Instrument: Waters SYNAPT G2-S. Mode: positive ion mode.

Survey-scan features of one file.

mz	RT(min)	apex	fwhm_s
290.949	1.84	1.3e3	22
150.128	1.86	8.9e3	31
215.126	1.86	3.2e3	9
278.176	1.86	1.9e3	24
154.983	1.86	1.7e3	34
180.139	1.86	1.6e3	48
309.076	1.86	1.4e3	17
506.318	1.88	8.8e4	4
489.292	1.88	4.0e4	4
511.274	1.88	1.8e4	4
203.104	1.88	3.2e3	56
251.177	1.88	2.6e3	44
151.025	1.88	2.3e3	39
599.392	1.88	1.7e3	23
492.302	1.88	1.6e3	5
234.186	1.88	1.3e3	58
139.989	1.88	1.2e3	95
232.100	1.89	5.4e3	81
222.115	1.89	1.6e3	47
265.192	1.89	1.6e3	44
251.127	1.89	1.5e3	30
267.120	1.89	1.3e3	24
432.281	1.91	3.7e4	5
415.255	1.91	2.5e4	4
236.167	1.91	9.9e3	47
180.088	1.91	5.6e3	33
437.237	1.91	4.9e3	5
209.166	1.91	4.0e3	79
453.211	1.91	3.2e3	10
195.150	1.93	8.1e3	58
164.057	1.93	4.5e3	34
131.064	1.93	2.8e3	58
153.139	1.93	1.8e3	42
262.181	1.93	1.3e3	21
272.950	1.93	1.3e3	6
162.077	1.95	1.0e4	34
298.095	1.95	3.9e3	11
146.046	1.95	3.0e3	32
220.171	1.95	2.6e3	46
163.078	1.95	2.0e3	34
